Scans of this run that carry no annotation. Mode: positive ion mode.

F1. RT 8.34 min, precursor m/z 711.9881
# Product m/z | RelativeIntensity
99.0867 | 0.513
117.0968 | 1.000
157.1110 | 0.451
157.1283 | 0.575
175.1389 | 0.515
205.1120 | 0.375
313.2017 | 0.343
389.2528 | 0.502
419.2249 | 0.345
447.2960 | 0.524
477.2731 | 0.369
593.3596 | 0.347
708.4642 | 0.442
709.4390 | 0.623

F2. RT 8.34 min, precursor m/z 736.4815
# Product m/z | RelativeIntensity
99.0861 | 0.031
117.0979 | 0.082
157.1091 | 0.035
157.1278 | 0.044
175.1383 | 0.083
186.1304 | 0.041
233.1792 | 0.038
347.1705 | 0.026
389.2567 | 0.034
447.2962 | 0.025
579.3279 | 0.032
637.3861 | 0.026
695.4210 | 0.036
736.4800 | 1.000

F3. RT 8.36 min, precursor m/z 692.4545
# Product m/z | RelativeIntensity
99.0871 | 0.022
103.0446 | 0.023
117.0977 | 0.058
175.1381 | 0.026
186.1301 | 0.030
233.1782 | 0.021
313.2010 | 0.028
331.2130 | 0.020
375.2009 | 0.021
389.2584 | 0.019
433.2432 | 0.031
491.2789 | 0.022
549.3253 | 0.030
692.4526 | 1.000

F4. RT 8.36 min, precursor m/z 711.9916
# Product m/z | RelativeIntensity
117.0965 | 1.000
157.1284 | 0.685
175.1376 | 0.664
186.1295 | 0.776
419.2241 | 0.628
447.2936 | 0.509
535.3108 | 0.593
593.3504 | 0.511
651.3851 | 0.618
707.9760 | 0.534
708.4776 | 0.794
708.9882 | 0.521
709.1191 | 0.677
709.4467 | 0.850

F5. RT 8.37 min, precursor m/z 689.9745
# Product m/z | RelativeIntensity
103.0446 | 0.505
117.0977 | 1.000
157.1082 | 0.407
157.1268 | 0.387
175.1358 | 0.907
233.1795 | 0.755
389.2522 | 0.412
491.2789 | 0.652
549.3256 | 0.701
607.3670 | 0.552
663.4463 | 0.490
665.4038 | 0.706
686.4517 | 0.502
686.9536 | 0.490

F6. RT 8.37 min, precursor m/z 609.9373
# Product m/z | RelativeIntensity
117.0966 | 1.000
157.1078 | 0.308
175.1414 | 0.243
233.1792 | 0.292
313.1990 | 0.268
331.2084 | 0.302
371.2411 | 0.235
389.2515 | 0.679
447.2896 | 0.616
505.3372 | 0.440
506.3370 | 0.255
563.3772 | 0.433
606.7090 | 0.350
607.0484 | 0.315

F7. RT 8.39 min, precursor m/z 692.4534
# Product m/z | RelativeIntensity
99.0879 | 0.025
103.0447 | 0.028
117.0973 | 0.058
175.1389 | 0.036
186.1296 | 0.021
313.2023 | 0.024
331.2098 | 0.023
371.2426 | 0.024
389.2516 | 0.028
447.2989 | 0.028
491.2878 | 0.032
549.3203 | 0.034
665.4107 | 0.034
692.4544 | 1.000

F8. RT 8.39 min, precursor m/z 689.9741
# Product m/z | RelativeIntensity
87.0502 | 0.306
103.0462 | 0.303
115.0804 | 0.387
117.0974 | 1.000
157.1091 | 0.619
175.1370 | 0.540
233.1788 | 0.403
375.1987 | 0.323
389.2497 | 0.361
447.2937 | 0.282
491.2946 | 0.355
663.4541 | 0.389
686.4648 | 0.526
686.9631 | 0.452

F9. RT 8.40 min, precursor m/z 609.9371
# Product m/z | RelativeIntensity
99.0881 | 0.421
117.0964 | 0.964
175.1400 | 1.000
186.1287 | 0.271
313.2033 | 0.282
331.2150 | 0.409
369.3508 | 0.327
389.2562 | 0.962
390.2620 | 0.317
429.2870 | 0.386
447.2945 | 0.721
505.3388 | 0.553
563.3770 | 0.518
606.7133 | 0.277

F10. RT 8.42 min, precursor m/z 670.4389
# Product m/z | RelativeIntensity
99.0864 | 0.023
117.0604 | 0.026
117.0969 | 0.057
175.1390 | 0.075
186.1301 | 0.027
233.1795 | 0.025
389.2113 | 0.026
389.2517 | 0.038
447.2618 | 0.035
505.2986 | 0.024
563.3421 | 0.018
641.4370 | 0.038
641.9366 | 0.020
670.4406 | 1.000

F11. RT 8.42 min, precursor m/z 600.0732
# Product m/z | RelativeIntensity
115.0813 | 0.416
117.0990 | 1.000
133.0920 | 0.412
175.1377 | 0.459
177.1161 | 0.463
313.2092 | 0.372
371.2416 | 0.456
389.2555 | 0.764
447.2931 | 0.922
481.2536 | 0.426
505.3384 | 0.898
539.3058 | 0.551
597.3588 | 0.388
598.3839 | 0.375

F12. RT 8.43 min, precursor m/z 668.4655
# Product m/z | RelativeIntensity
87.0519 | 0.380
99.0857 | 0.284
115.0831 | 0.307
117.0605 | 0.299
117.0966 | 1.000
175.1382 | 0.695
331.2111 | 0.290
447.2595 | 0.292
447.2930 | 0.377
505.2933 | 0.318
641.4422 | 0.414
641.9431 | 0.335
665.1039 | 0.763
665.4373 | 0.674

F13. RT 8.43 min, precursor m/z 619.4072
# Product m/z | RelativeIntensity
117.0951 | 0.088
131.0747 | 0.080
157.1306 | 0.066
403.2315 | 0.081
563.3872 | 0.055
583.3954 | 0.423
583.8955 | 0.259
584.4009 | 0.121
616.0643 | 0.344
616.3973 | 0.354
616.7347 | 0.173
617.0654 | 0.124
617.3854 | 0.082
619.4041 | 1.000

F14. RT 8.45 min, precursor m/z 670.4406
# Product m/z | RelativeIntensity
117.0606 | 0.029
117.0976 | 0.056
157.1100 | 0.018
175.1386 | 0.019
389.2181 | 0.029
389.2517 | 0.017
447.2631 | 0.024
447.3026 | 0.018
505.2963 | 0.019
563.3397 | 0.023
621.3898 | 0.024
641.4349 | 0.024
641.9395 | 0.021
670.4393 | 1.000

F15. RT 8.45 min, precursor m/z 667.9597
# Product m/z | RelativeIntensity
117.0963 | 0.410
175.1411 | 0.200
313.2024 | 0.190
331.2130 | 0.158
447.2640 | 0.263
505.3047 | 0.240
621.3875 | 0.244
641.4393 | 0.288
641.9412 | 0.207
664.4607 | 0.209
664.7668 | 0.854
665.0988 | 1.000
665.4327 | 0.654
665.7695 | 0.210

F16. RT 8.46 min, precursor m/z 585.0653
# Product m/z | RelativeIntensity
117.0971 | 0.841
133.0919 | 0.682
157.1277 | 0.405
175.1379 | 1.000
177.1144 | 0.500
233.1773 | 0.623
313.2047 | 0.482
371.2488 | 0.591
389.2581 | 0.914
433.2600 | 0.782
447.2883 | 0.536
505.3415 | 0.518
553.3141 | 0.563
563.3698 | 0.514

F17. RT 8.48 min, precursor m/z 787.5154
# Product m/z | RelativeIntensity
99.0885 | 0.034
115.0820 | 0.030
117.0968 | 0.086
157.1112 | 0.034
157.1253 | 0.040
175.1366 | 0.091
186.1313 | 0.042
233.1803 | 0.053
313.2007 | 0.032
447.2970 | 0.040
449.2363 | 0.028
505.3420 | 0.044
739.4438 | 0.029
787.5143 | 1.000

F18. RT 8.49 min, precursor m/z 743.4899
# Product m/z | RelativeIntensity
99.0865 | 0.029
117.0978 | 0.121
157.1107 | 0.030
175.1371 | 0.068
186.1290 | 0.049
233.1784 | 0.040
389.2542 | 0.052
447.2927 | 0.038
477.2680 | 0.029
505.3368 | 0.042
535.3183 | 0.038
651.3871 | 0.028
709.4421 | 0.031
743.4880 | 1.000

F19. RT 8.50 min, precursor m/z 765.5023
# Product m/z | RelativeIntensity
117.0985 | 0.059
157.1092 | 0.030
157.1302 | 0.028
175.1380 | 0.069
186.1289 | 0.029
233.1784 | 0.037
331.2097 | 0.028
389.2548 | 0.042
447.2917 | 0.032
521.2930 | 0.026
579.3302 | 0.027
637.3765 | 0.028
753.4596 | 0.035
765.5016 | 1.000

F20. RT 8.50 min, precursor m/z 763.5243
# Product m/z | RelativeIntensity
99.0866 | 0.241
103.0471 | 0.365
115.0818 | 0.272
117.0975 | 0.781
157.1089 | 0.280
157.1301 | 0.272
175.1385 | 1.000
186.1302 | 0.262
389.2536 | 0.268
463.2548 | 0.217
505.3354 | 0.248
637.3870 | 0.245
695.4199 | 0.229
753.4673 | 0.246

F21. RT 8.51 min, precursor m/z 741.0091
# Product m/z | RelativeIntensity
117.0974 | 1.000
157.1279 | 0.468
175.1390 | 0.958
186.1293 | 0.625
215.1534 | 0.464
233.1798 | 0.879
389.2538 | 0.749
419.2257 | 0.450
447.2925 | 0.566
505.3362 | 0.434
593.3610 | 0.429
651.3979 | 0.481
709.4374 | 0.575
737.4881 | 0.909

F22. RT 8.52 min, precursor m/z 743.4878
# Product m/z | RelativeIntensity
99.0868 | 0.024
117.0973 | 0.070
157.1094 | 0.033
157.1284 | 0.026
175.1383 | 0.059
186.1314 | 0.025
233.1797 | 0.039
389.2509 | 0.031
419.2290 | 0.028
447.2952 | 0.038
593.3524 | 0.022
651.3907 | 0.028
709.4328 | 0.029
743.4879 | 1.000

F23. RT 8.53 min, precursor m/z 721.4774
# Product m/z | RelativeIntensity
99.0872 | 0.031
117.0980 | 0.078
175.1386 | 0.079
186.1297 | 0.028
233.1790 | 0.029
375.2011 | 0.027
389.2521 | 0.027
433.2431 | 0.033
491.2830 | 0.028
505.3445 | 0.026
607.3743 | 0.029
665.4036 | 0.024
718.4507 | 0.028
721.4737 | 1.000

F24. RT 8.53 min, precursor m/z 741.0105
# Product m/z | RelativeIntensity
99.0871 | 0.308
117.0968 | 1.000
157.1095 | 0.448
157.1274 | 0.376
175.1371 | 0.681
186.1282 | 0.355
233.1784 | 0.305
313.2022 | 0.286
419.2340 | 0.303
447.2925 | 0.290
477.2679 | 0.303
505.3322 | 0.287
593.3517 | 0.315
737.4986 | 0.365

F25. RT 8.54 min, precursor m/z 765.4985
# Product m/z | RelativeIntensity
103.0461 | 0.035
117.0960 | 0.109
157.1258 | 0.042
175.1379 | 0.118
186.1294 | 0.071
233.1786 | 0.052
389.2520 | 0.052
405.2146 | 0.039
447.2923 | 0.054
521.2979 | 0.033
579.3341 | 0.033
695.4229 | 0.049
753.4689 | 0.047
765.5016 | 1.000

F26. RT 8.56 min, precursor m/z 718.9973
# Product m/z | RelativeIntensity
99.0863 | 0.303
117.0978 | 1.000
157.1089 | 0.358
157.1276 | 0.375
161.0860 | 0.325
175.1372 | 0.893
186.1292 | 0.535
233.1795 | 0.454
433.2428 | 0.323
505.3330 | 0.352
549.3251 | 0.348
607.3696 | 0.465
665.4072 | 0.318
715.4653 | 0.328

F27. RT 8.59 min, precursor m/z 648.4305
# Product m/z | RelativeIntensity
115.0805 | 0.050
117.0957 | 0.117
175.1398 | 0.060
389.2524 | 0.062
429.2885 | 0.046
505.3357 | 0.060
563.3757 | 0.051
590.7263 | 0.055
612.4158 | 0.228
612.9203 | 0.163
613.4131 | 0.089
645.0769 | 0.053
645.4090 | 0.050
648.4282 | 1.000

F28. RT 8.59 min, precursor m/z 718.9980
# Product m/z | RelativeIntensity
87.0524 | 0.262
115.0817 | 0.392
117.0974 | 1.000
175.1390 | 0.652
186.1294 | 0.361
233.1777 | 0.287
389.2568 | 0.325
491.2839 | 0.287
549.3240 | 0.612
607.3704 | 0.276
665.4188 | 0.333
692.4638 | 0.266
715.4902 | 0.920
715.9907 | 0.580

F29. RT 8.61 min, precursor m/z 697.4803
# Product m/z | RelativeIntensity
117.0608 | 0.503
117.0986 | 1.000
133.0898 | 0.463
157.1290 | 0.430
175.1374 | 0.465
233.1796 | 0.507
389.2145 | 0.541
389.2485 | 0.419
447.2549 | 0.440
505.3391 | 0.484
621.3930 | 0.520
670.4539 | 0.693
670.9568 | 0.390
695.9709 | 0.470

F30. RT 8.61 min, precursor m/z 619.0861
# Product m/z | RelativeIntensity
117.0993 | 1.000
157.1267 | 0.639
175.1371 | 0.849
177.1173 | 0.504
188.1076 | 0.530
233.1777 | 0.669
331.2136 | 0.677
389.2542 | 0.812
447.2946 | 0.714
448.3033 | 0.537
505.3381 | 0.699
539.3116 | 0.872
563.3744 | 0.785
597.3492 | 0.594

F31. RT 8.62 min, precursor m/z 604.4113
# Product m/z | RelativeIntensity
99.0865 | 0.543
117.0974 | 1.000
133.0943 | 0.484
157.1284 | 0.433
313.2039 | 0.463
371.2397 | 0.481
389.2577 | 0.813
437.2346 | 0.487
447.2944 | 0.982
505.3387 | 0.475
549.3475 | 0.499
553.3270 | 0.718
563.3788 | 0.487
604.4150 | 0.472

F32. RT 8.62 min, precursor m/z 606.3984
# Product m/z | RelativeIntensity
117.0968 | 0.093
175.1382 | 0.076
177.1148 | 0.055
313.2022 | 0.068
331.2160 | 0.068
389.2542 | 0.107
447.2953 | 0.130
491.3070 | 0.065
505.3363 | 0.101
520.3312 | 0.059
553.3175 | 0.062
563.3741 | 0.077
603.3853 | 0.053
606.3983 | 1.000

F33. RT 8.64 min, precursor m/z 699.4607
# Product m/z | RelativeIntensity
115.0826 | 0.020
117.0606 | 0.023
117.0976 | 0.044
175.1368 | 0.037
331.2135 | 0.022
371.2426 | 0.021
389.2216 | 0.035
389.2513 | 0.035
447.2633 | 0.032
505.2966 | 0.027
621.3839 | 0.023
670.4639 | 0.032
679.4315 | 0.021
699.4598 | 1.000

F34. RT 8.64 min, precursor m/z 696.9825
# Product m/z | RelativeIntensity
87.0527 | 0.480
115.0822 | 0.575
117.0969 | 0.974
157.1089 | 0.489
157.1283 | 0.476
175.1385 | 1.000
233.1766 | 0.937
389.2506 | 0.546
447.2934 | 0.735
563.3759 | 0.408
621.3856 | 0.540
670.4527 | 0.800
670.9595 | 0.432
679.4242 | 0.548

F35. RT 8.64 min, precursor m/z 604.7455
# Product m/z | RelativeIntensity
89.0689 | 0.311
117.0972 | 1.000
133.0916 | 0.455
175.1391 | 0.734
313.2043 | 0.486
331.2077 | 0.455
389.2495 | 0.622
437.2468 | 0.424
447.2879 | 0.681
495.2770 | 0.424
505.3408 | 0.678
549.3510 | 0.313
553.3207 | 0.689
563.3762 | 0.579

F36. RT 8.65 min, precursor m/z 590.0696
# Product m/z | RelativeIntensity
99.0873 | 0.518
117.0980 | 0.950
133.0906 | 0.442
166.0954 | 0.444
331.2097 | 0.523
389.2498 | 0.556
393.2117 | 0.556
411.2454 | 0.492
447.2976 | 1.000
451.2551 | 0.439
469.2857 | 0.485
505.3383 | 0.475
563.3716 | 0.465
567.3418 | 0.523

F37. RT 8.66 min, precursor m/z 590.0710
# Product m/z | RelativeIntensity
87.0504 | 0.294
115.0813 | 0.214
117.0966 | 1.000
133.0918 | 0.454
175.1374 | 0.255
313.2022 | 0.297
331.2141 | 0.230
389.2556 | 0.571
393.2068 | 0.255
447.2954 | 0.577
448.2972 | 0.225
505.3372 | 0.386
563.3743 | 0.232
567.3392 | 0.373

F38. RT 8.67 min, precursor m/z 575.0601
# Product m/z | RelativeIntensity
87.0512 | 0.275
117.0979 | 0.479
133.0918 | 0.336
313.2021 | 0.314
331.2119 | 0.386
349.1856 | 0.395
371.2437 | 0.350
389.2535 | 1.000
407.2278 | 0.257
429.2884 | 0.364
447.2930 | 0.738
448.2977 | 0.321
505.3255 | 0.454
563.3782 | 0.343

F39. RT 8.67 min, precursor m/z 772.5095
# Product m/z | RelativeIntensity
87.0516 | 0.027
99.0872 | 0.030
115.0831 | 0.030
117.0977 | 0.071
157.1075 | 0.041
175.1385 | 0.062
186.1287 | 0.043
233.1797 | 0.047
389.2511 | 0.027
447.2940 | 0.037
505.3319 | 0.034
709.4399 | 0.035
767.4804 | 0.025
772.5093 | 1.000

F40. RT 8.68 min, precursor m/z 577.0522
# Product m/z | RelativeIntensity
117.0972 | 0.123
157.1269 | 0.072
175.1380 | 0.090
233.1834 | 0.060
313.2026 | 0.151
331.2104 | 0.069
389.2514 | 0.191
447.2905 | 0.159
476.2928 | 0.056
505.3344 | 0.202
523.3227 | 0.054
574.0299 | 0.071
574.3599 | 0.055
577.0466 | 1.000

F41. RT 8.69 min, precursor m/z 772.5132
# Product m/z | RelativeIntensity
115.0817 | 0.036
117.0975 | 0.082
157.1098 | 0.037
157.1289 | 0.040
175.1386 | 0.077
186.1306 | 0.029
389.2549 | 0.044
447.2971 | 0.028
505.3360 | 0.032
535.3079 | 0.028
651.3922 | 0.039
709.4321 | 0.029
767.4735 | 0.034
772.5106 | 1.000

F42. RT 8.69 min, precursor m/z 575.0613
# Product m/z | RelativeIntensity
89.0659 | 0.288
117.0985 | 0.553
313.2006 | 0.320
331.2126 | 0.411
349.1849 | 0.393
389.2540 | 0.737
418.7635 | 0.386
429.2820 | 0.317
447.2952 | 1.000
505.3388 | 0.470
523.3125 | 0.546
534.3404 | 0.320
563.3751 | 0.402
572.0406 | 0.429

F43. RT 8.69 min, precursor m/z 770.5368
# Product m/z | RelativeIntensity
99.0886 | 0.556
117.0974 | 0.918
157.1287 | 0.568
175.1375 | 1.000
215.1498 | 0.342
233.1796 | 0.662
389.2563 | 0.507
419.2296 | 0.425
447.2961 | 0.537
505.3381 | 0.375
535.3071 | 0.515
651.3970 | 0.382
709.4304 | 0.380
767.4846 | 0.343

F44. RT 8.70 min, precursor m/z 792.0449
# Product m/z | RelativeIntensity
99.0876 | 0.356
115.0817 | 0.355
117.0972 | 1.000
175.1376 | 0.674
186.1303 | 0.322
233.1792 | 0.334
389.2507 | 0.399
447.2997 | 0.294
505.3358 | 0.314
563.3796 | 0.358
753.4677 | 0.469
788.0400 | 0.281
788.5378 | 0.721
789.0390 | 0.523

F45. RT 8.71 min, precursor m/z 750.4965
# Product m/z | RelativeIntensity
99.0875 | 0.033
117.0977 | 0.084
157.1088 | 0.026
157.1271 | 0.032
175.1379 | 0.050
233.1807 | 0.047
389.2576 | 0.035
447.2985 | 0.034
505.3327 | 0.030
607.3751 | 0.028
747.4937 | 0.062
747.8232 | 0.071
748.1566 | 0.063
750.4974 | 1.000

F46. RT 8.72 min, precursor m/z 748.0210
# Product m/z | RelativeIntensity
99.0874 | 0.172
103.0461 | 0.234
117.0971 | 0.596
157.1089 | 0.214
175.1380 | 0.481
233.1740 | 0.194
389.2504 | 0.195
505.3407 | 0.191
665.4158 | 0.175
744.8514 | 0.536
745.1879 | 1.000
745.5218 | 0.654
745.8540 | 0.437
746.1882 | 0.204

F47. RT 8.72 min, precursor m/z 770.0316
# Product m/z | RelativeIntensity
87.0506 | 0.361
99.0883 | 0.373
115.0815 | 0.460
117.0978 | 1.000
157.1099 | 0.441
157.1272 | 0.487
175.1380 | 0.822
233.1816 | 0.574
389.2573 | 0.411
447.2929 | 0.509
593.3586 | 0.368
651.3997 | 0.358
766.5212 | 0.615
767.4893 | 0.527

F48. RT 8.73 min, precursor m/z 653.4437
# Product m/z | RelativeIntensity
87.0518 | 0.414
89.0665 | 0.366
117.0962 | 0.633
133.0919 | 1.000
175.1376 | 0.789
177.1200 | 0.466
313.2017 | 0.369
331.2155 | 0.414
389.2519 | 0.903
429.2861 | 0.417
447.2971 | 0.766
505.3332 | 0.709
621.4212 | 0.481
650.0853 | 0.434

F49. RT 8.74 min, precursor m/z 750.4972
# Product m/z | RelativeIntensity
115.0820 | 0.038
117.0971 | 0.071
157.1272 | 0.029
175.1380 | 0.049
233.1809 | 0.033
389.2560 | 0.059
447.2982 | 0.031
505.3405 | 0.041
549.3306 | 0.031
665.4124 | 0.034
747.4968 | 0.065
747.8204 | 0.095
748.1579 | 0.057
750.4969 | 1.000

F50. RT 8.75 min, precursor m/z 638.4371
# Product m/z | RelativeIntensity
87.0523 | 0.273
115.0819 | 0.339
117.0977 | 1.000
133.0918 | 0.311
175.1380 | 0.410
313.2014 | 0.265
389.2530 | 0.504
397.2349 | 0.334
447.2912 | 0.496
455.2767 | 0.304
505.3398 | 0.378
563.3834 | 0.371
621.4199 | 0.311
635.4335 | 0.314

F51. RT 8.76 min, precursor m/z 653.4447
# Product m/z | RelativeIntensity
87.0506 | 0.381
89.0650 | 0.335
99.0860 | 0.359
115.0812 | 0.375
117.0979 | 1.000
157.1267 | 0.407
175.1376 | 0.746
177.1172 | 0.335
233.1787 | 0.355
389.2532 | 0.619
447.2979 | 0.455
505.3397 | 0.415
650.4221 | 0.559
651.4247 | 0.429

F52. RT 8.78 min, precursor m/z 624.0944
# Product m/z | RelativeIntensity
117.0967 | 0.341
133.0926 | 0.301
175.1395 | 0.539
233.1794 | 0.275
313.2015 | 0.328
331.2149 | 0.276
389.2562 | 0.374
447.2952 | 0.510
505.3423 | 0.525
563.3761 | 0.248
611.3630 | 0.257
621.0668 | 0.306
621.4170 | 0.460
622.0291 | 1.000

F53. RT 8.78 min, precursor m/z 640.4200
# Product m/z | RelativeIntensity
117.0965 | 0.115
133.0919 | 0.059
175.1378 | 0.058
331.2142 | 0.063
389.2538 | 0.100
447.2953 | 0.146
455.2768 | 0.062
505.3351 | 0.105
597.3542 | 0.058
621.4171 | 0.080
637.4341 | 0.082
637.6835 | 0.086
637.9351 | 0.081
640.4214 | 1.000

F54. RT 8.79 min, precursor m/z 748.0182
# Product m/z | RelativeIntensity
117.0967 | 0.276
175.1375 | 0.312
233.1814 | 0.146
389.2548 | 0.157
447.2962 | 0.111
491.2860 | 0.146
505.3351 | 0.110
744.0112 | 0.136
744.5093 | 0.501
744.8462 | 0.652
745.0100 | 0.164
745.1807 | 1.000
745.5178 | 0.777
745.8505 | 0.315

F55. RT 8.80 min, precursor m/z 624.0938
# Product m/z | RelativeIntensity
115.0817 | 0.676
117.0962 | 1.000
157.1285 | 0.423
175.1388 | 0.664
389.2547 | 0.682
429.2817 | 0.479
437.2352 | 0.431
447.2968 | 0.603
495.2765 | 0.669
505.3337 | 0.644
553.3229 | 0.502
563.3710 | 0.496
621.4139 | 0.699
622.0323 | 0.932

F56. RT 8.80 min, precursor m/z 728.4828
# Product m/z | RelativeIntensity
117.0974 | 0.050
157.1286 | 0.025
175.1355 | 0.055
186.1298 | 0.040
233.1778 | 0.031
389.2169 | 0.022
389.2569 | 0.029
447.2576 | 0.032
447.2880 | 0.034
505.3047 | 0.037
563.3389 | 0.024
621.3804 | 0.026
679.4306 | 0.030
728.4811 | 1.000

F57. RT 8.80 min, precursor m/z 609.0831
# Product m/z | RelativeIntensity
99.0868 | 0.350
117.0971 | 0.989
133.0913 | 0.356
175.1379 | 0.521
233.1796 | 0.373
331.2113 | 0.443
389.2511 | 1.000
393.2098 | 0.629
411.2492 | 0.384
447.2919 | 0.851
505.3354 | 0.875
563.3807 | 0.482
567.3353 | 0.441
606.3959 | 0.339

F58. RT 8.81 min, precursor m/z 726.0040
# Product m/z | RelativeIntensity
115.0821 | 0.509
117.0972 | 0.986
157.1297 | 0.393
175.1381 | 1.000
233.1794 | 0.641
389.2136 | 0.607
389.2501 | 0.655
447.2637 | 0.480
447.2953 | 0.616
505.3123 | 0.433
563.3414 | 0.394
621.3968 | 0.445
679.4193 | 0.453
699.4777 | 0.480

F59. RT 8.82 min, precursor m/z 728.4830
# Product m/z | RelativeIntensity
99.0872 | 0.037
117.0971 | 0.111
157.1076 | 0.028
175.1384 | 0.063
389.2174 | 0.044
389.2531 | 0.038
447.2548 | 0.039
447.2974 | 0.027
505.3359 | 0.025
563.3450 | 0.037
621.3803 | 0.026
699.4856 | 0.026
699.9785 | 0.024
728.4813 | 1.000

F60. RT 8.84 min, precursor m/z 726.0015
# Product m/z | RelativeIntensity
115.0827 | 0.495
117.0973 | 0.821
157.1109 | 0.413
157.1278 | 0.549
175.1381 | 0.909
186.1294 | 0.448
233.1770 | 0.654
389.2519 | 0.752
447.2941 | 0.498
563.3411 | 0.480
679.4261 | 0.596
699.9816 | 0.433
722.4897 | 0.888
722.9933 | 1.000

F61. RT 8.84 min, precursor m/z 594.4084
# Product m/z | RelativeIntensity
115.0807 | 0.457
117.0978 | 1.000
175.1380 | 0.528
233.1776 | 0.390
313.1977 | 0.362
389.2502 | 0.879
447.2927 | 0.942
448.3068 | 0.459
476.2956 | 0.369
505.3342 | 0.987
506.3398 | 0.496
563.3723 | 0.532
581.3507 | 0.461
591.3846 | 0.636

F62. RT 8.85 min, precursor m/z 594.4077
# Product m/z | RelativeIntensity
117.0966 | 1.000
175.1370 | 0.649
313.2041 | 0.513
331.2126 | 0.388
349.1907 | 0.429
389.2525 | 0.950
407.2309 | 0.439
447.2933 | 0.744
505.3326 | 0.810
534.3344 | 0.445
563.3794 | 0.456
581.3475 | 0.479
591.3831 | 0.406
591.7192 | 0.424

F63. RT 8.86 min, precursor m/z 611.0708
# Product m/z | RelativeIntensity
87.0524 | 0.066
117.0976 | 0.117
331.2120 | 0.061
371.2397 | 0.088
382.2281 | 0.065
389.2521 | 0.153
393.2163 | 0.085
411.2536 | 0.058
440.2677 | 0.055
447.2975 | 0.188
469.2904 | 0.057
505.3392 | 0.104
556.3539 | 0.054
611.0687 | 1.000

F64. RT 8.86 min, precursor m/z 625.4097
# Product m/z | RelativeIntensity
99.0888 | 0.076
115.0833 | 0.091
117.0969 | 0.147
133.0912 | 0.078
175.1382 | 0.088
177.1182 | 0.086
371.2450 | 0.073
389.2560 | 0.126
433.2596 | 0.079
447.2964 | 0.127
505.3348 | 0.135
563.3755 | 0.103
622.0286 | 0.197
625.4084 | 1.000

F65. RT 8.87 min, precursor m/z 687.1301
# Product m/z | RelativeIntensity
99.0874 | 0.688
117.0965 | 1.000
133.0911 | 0.672
144.0815 | 0.459
157.1287 | 0.563
175.1386 | 0.575
233.1786 | 0.579
389.2552 | 0.597
447.2952 | 0.543
563.3702 | 0.432
683.7697 | 0.441
684.1099 | 0.450
684.4421 | 0.490
685.4550 | 0.615

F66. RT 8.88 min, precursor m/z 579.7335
# Product m/z | RelativeIntensity
87.0508 | 0.249
117.0960 | 0.543
133.0906 | 0.325
175.1358 | 0.342
255.1615 | 0.322
305.1618 | 0.247
313.2041 | 0.433
331.2129 | 0.578
389.2537 | 1.000
447.2957 | 0.573
448.2982 | 0.285
505.3340 | 0.294
563.3748 | 0.384
576.7100 | 0.369

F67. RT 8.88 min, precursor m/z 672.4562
# Product m/z | RelativeIntensity
115.0823 | 0.055
117.0965 | 0.107
133.0908 | 0.066
175.1388 | 0.081
177.1188 | 0.041
389.2520 | 0.053
505.3337 | 0.045
669.1016 | 0.056
669.4449 | 0.258
669.9506 | 0.104
670.4575 | 1.000
670.7169 | 0.050

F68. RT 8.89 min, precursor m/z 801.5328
# Product m/z | RelativeIntensity
117.0971 | 0.099
157.1282 | 0.046
175.1376 | 0.052
186.1304 | 0.041
233.1782 | 0.032
389.2524 | 0.036
447.2949 | 0.042
477.2691 | 0.031
505.3325 | 0.027
535.3108 | 0.025
593.3551 | 0.027
651.3925 | 0.031
709.4373 | 0.034
801.5283 | 1.000

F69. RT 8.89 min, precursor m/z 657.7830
# Product m/z | RelativeIntensity
87.0508 | 0.575
117.0969 | 0.988
133.0931 | 0.468
157.1278 | 0.372
175.1361 | 0.636
233.1807 | 0.722
389.2508 | 0.490
447.2929 | 0.695
505.3349 | 0.468
563.3782 | 0.370
654.7604 | 0.757
655.0913 | 1.000
655.3875 | 0.502
655.4279 | 0.529

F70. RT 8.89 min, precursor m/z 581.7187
# Product m/z | RelativeIntensity
115.0821 | 0.072
117.0972 | 0.120
133.0937 | 0.069
175.1343 | 0.070
299.1407 | 0.102
313.2035 | 0.065
331.2154 | 0.065
389.2506 | 0.161
390.2596 | 0.073
396.2394 | 0.055
447.2940 | 0.128
505.3386 | 0.105
563.3792 | 0.074
581.7187 | 1.000

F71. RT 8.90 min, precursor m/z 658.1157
# Product m/z | RelativeIntensity
89.0665 | 0.426
115.0817 | 0.391
117.0976 | 1.000
133.0920 | 0.855
175.1380 | 0.871
177.1151 | 0.464
233.1795 | 0.441
389.2505 | 0.625
437.2406 | 0.335
447.2979 | 0.561
505.3383 | 0.574
551.3339 | 0.349
655.1003 | 0.744
655.4278 | 0.374

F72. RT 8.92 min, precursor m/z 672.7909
# Product m/z | RelativeIntensity
117.0970 | 0.176
133.0934 | 0.147
175.1386 | 0.188
313.2044 | 0.099
389.2543 | 0.148
447.2965 | 0.092
505.3394 | 0.100
525.2914 | 0.083
621.4179 | 0.091
641.3708 | 0.094
669.4489 | 0.219
669.9568 | 0.128
670.4575 | 1.000
670.9584 | 0.762

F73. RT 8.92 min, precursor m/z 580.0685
# Product m/z | RelativeIntensity
87.0501 | 0.279
117.0986 | 1.000
157.1275 | 0.451
175.1357 | 0.489
186.1305 | 0.265
299.1421 | 0.290
313.2097 | 0.292
331.2114 | 0.500
389.2565 | 0.729
447.2973 | 0.323
505.3363 | 0.560
563.3783 | 0.415
576.6943 | 0.312
577.3900 | 0.279

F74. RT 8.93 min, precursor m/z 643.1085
# Product m/z | RelativeIntensity
89.0669 | 0.483
115.0816 | 0.519
117.0970 | 1.000
133.0907 | 0.492
175.1374 | 0.727
233.1800 | 0.455
331.2124 | 0.395
389.2571 | 0.538
447.2922 | 0.489
505.3413 | 0.485
563.3731 | 0.388
640.0821 | 0.711
640.4167 | 0.649
641.4362 | 0.404

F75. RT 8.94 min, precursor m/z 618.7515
# Product m/z | RelativeIntensity
99.0863 | 0.135
117.0973 | 0.424
175.1398 | 0.137
331.2092 | 0.159
371.2462 | 0.108
389.2527 | 0.232
421.2051 | 0.188
447.2990 | 0.241
505.3335 | 0.221
563.3880 | 0.160
615.4029 | 0.892
615.7418 | 1.000
616.0714 | 0.601
616.4072 | 0.279

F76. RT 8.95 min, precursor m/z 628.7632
# Product m/z | RelativeIntensity
87.0519 | 0.378
115.0796 | 0.285
117.0976 | 0.954
175.1385 | 0.604
389.2573 | 0.466
407.1844 | 0.292
447.2915 | 0.537
505.3394 | 0.564
521.3260 | 0.281
563.3802 | 0.317
625.4061 | 0.873
625.7425 | 1.000
626.0770 | 0.319
626.4221 | 0.313

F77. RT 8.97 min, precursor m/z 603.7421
# Product m/z | RelativeIntensity
117.0975 | 0.388
175.1373 | 0.257
313.2020 | 0.152
319.1418 | 0.172
371.2408 | 0.158
389.2524 | 0.397
447.2920 | 0.381
461.2760 | 0.187
505.3395 | 0.295
563.3759 | 0.148
600.7289 | 1.000
601.0634 | 0.933
601.4011 | 0.698
601.7341 | 0.197

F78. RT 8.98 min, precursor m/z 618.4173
# Product m/z | RelativeIntensity
117.0977 | 0.169
157.1268 | 0.090
175.1357 | 0.062
313.2032 | 0.082
331.2162 | 0.053
389.2536 | 0.149
447.2956 | 0.119
483.2922 | 0.059
563.3806 | 0.062
615.4078 | 1.000
615.7426 | 0.818
616.0765 | 0.598
616.4103 | 0.252
616.7423 | 0.085

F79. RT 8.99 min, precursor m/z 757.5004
# Product m/z | RelativeIntensity
99.0880 | 0.038
117.0973 | 0.096
157.1276 | 0.039
175.1378 | 0.080
186.1303 | 0.043
233.1784 | 0.049
331.2119 | 0.037
389.2523 | 0.051
447.2933 | 0.058
505.3358 | 0.048
563.3717 | 0.052
621.4178 | 0.051
679.4504 | 0.042
757.5039 | 1.000

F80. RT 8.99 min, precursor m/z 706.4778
# Product m/z | RelativeIntensity
89.0661 | 0.158
99.0888 | 0.188
115.0789 | 0.146
117.0970 | 0.392
133.0915 | 0.328
157.1286 | 0.169
175.1388 | 0.283
233.1789 | 0.167
447.2905 | 0.146
670.4547 | 0.323
670.9568 | 0.173
703.4642 | 0.193
703.7934 | 0.329
706.4689 | 1.000

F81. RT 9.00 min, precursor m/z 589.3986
# Product m/z | RelativeIntensity
103.0464 | 0.514
117.0974 | 0.628
157.1314 | 0.425
175.1385 | 0.615
233.1789 | 0.412
313.2054 | 0.579
389.2553 | 0.858
447.2996 | 0.896
563.3782 | 0.409
565.3291 | 0.418
586.0512 | 1.000
586.3955 | 0.932
586.7213 | 0.544
587.0626 | 0.584

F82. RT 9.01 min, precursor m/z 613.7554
# Product m/z | RelativeIntensity
117.0974 | 0.736
133.0919 | 0.268
175.1379 | 0.328
233.1773 | 0.192
313.2034 | 0.220
331.2141 | 0.231
349.1877 | 0.220
389.2553 | 0.424
447.2917 | 0.626
505.3309 | 0.399
563.3735 | 0.428
610.7336 | 0.233
611.3899 | 1.000
611.8937 | 0.897

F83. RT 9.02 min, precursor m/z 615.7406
# Product m/z | RelativeIntensity
89.0663 | 0.056
99.0875 | 0.051
117.0982 | 0.141
133.0926 | 0.083
175.1387 | 0.127
186.1299 | 0.052
313.1996 | 0.073
349.1850 | 0.055
389.2492 | 0.172
447.2947 | 0.157
505.3353 | 0.144
563.3723 | 0.118
613.3901 | 0.060
615.7402 | 1.000

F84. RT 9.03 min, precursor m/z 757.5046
# Product m/z | RelativeIntensity
115.0812 | 0.070
117.0976 | 0.105
157.1089 | 0.053
175.1380 | 0.102
233.1805 | 0.068
389.2204 | 0.042
389.2533 | 0.069
447.2944 | 0.083
505.3321 | 0.082
563.3740 | 0.063
621.4194 | 0.075
679.4547 | 0.065
737.5083 | 0.047
757.5032 | 1.000

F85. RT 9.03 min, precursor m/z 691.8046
# Product m/z | RelativeIntensity
87.0510 | 0.263
89.0667 | 0.272
117.0976 | 1.000
133.0919 | 0.639
157.1294 | 0.295
175.1384 | 0.603
233.1802 | 0.269
389.2528 | 0.340
447.2940 | 0.338
505.3383 | 0.286
688.4487 | 0.384
688.7797 | 0.607
689.1202 | 0.335
689.4586 | 0.373

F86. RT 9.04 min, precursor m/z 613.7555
# Product m/z | RelativeIntensity
89.0666 | 0.212
117.0964 | 0.409
133.0901 | 0.199
233.1795 | 0.190
349.1867 | 0.232
389.2518 | 0.629
447.2885 | 0.539
505.3369 | 0.479
523.3103 | 0.217
563.3788 | 0.308
581.3492 | 0.229
610.3929 | 0.265
611.3937 | 1.000
611.8901 | 0.520

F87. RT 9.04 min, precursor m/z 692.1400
# Product m/z | RelativeIntensity
89.0668 | 0.346
99.0874 | 0.352
115.0837 | 0.364
117.0976 | 1.000
133.0908 | 0.547
157.1276 | 0.461
175.1373 | 0.541
233.1787 | 0.342
389.2530 | 0.360
447.2944 | 0.630
505.3391 | 0.495
563.3755 | 0.343
688.7798 | 0.536
689.1169 | 0.730

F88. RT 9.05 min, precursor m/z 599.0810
# Product m/z | RelativeIntensity
117.0980 | 0.670
133.0918 | 0.588
157.1281 | 0.408
175.1371 | 0.770
233.1818 | 0.402
331.2170 | 0.376
367.2243 | 0.384
389.2526 | 1.000
447.2975 | 0.979
505.3334 | 0.666
537.3222 | 0.473
563.3763 | 0.450
595.3655 | 0.445
596.3937 | 0.534

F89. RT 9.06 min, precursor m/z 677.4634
# Product m/z | RelativeIntensity
89.0653 | 0.340
117.0966 | 0.872
133.0919 | 0.841
157.1294 | 0.500
175.1375 | 1.000
177.1182 | 0.447
233.1783 | 0.476
619.4144 | 0.394
625.3765 | 0.373
674.1003 | 0.790
674.2043 | 0.346
674.4442 | 0.732
674.7830 | 0.433
675.1130 | 0.359

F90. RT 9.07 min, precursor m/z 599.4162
# Product m/z | RelativeIntensity
117.0965 | 1.000
175.1374 | 0.583
233.1809 | 0.364
305.1623 | 0.444
313.2044 | 0.398
389.2557 | 0.943
396.2427 | 0.334
421.2463 | 0.428
447.2961 | 0.925
479.2877 | 0.466
505.3376 | 0.886
537.3243 | 0.389
563.3802 | 0.484
595.3645 | 0.530

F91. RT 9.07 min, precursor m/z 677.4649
# Product m/z | RelativeIntensity
108.0941 | 0.237
115.0806 | 0.332
117.0977 | 1.000
133.0929 | 0.332
144.0836 | 0.241
175.1379 | 0.398
177.1175 | 0.357
389.2492 | 0.273
493.3034 | 0.247
505.3286 | 0.238
621.4144 | 0.229
674.1075 | 0.336
674.2153 | 0.248
674.4471 | 0.465

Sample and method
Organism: Mus musculus
MS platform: impact
Time: day 3 post-infection
Treatment: Trypanosoma cruzi infection (CL+Luc)
Health: Chagas disease (infected)
Method: LC-MS C18 positive ESI, maXis Impact
Material: feces
Extract: 50% methanol
Infection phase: post
Latitude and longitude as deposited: 32.84 N, 117.26 W
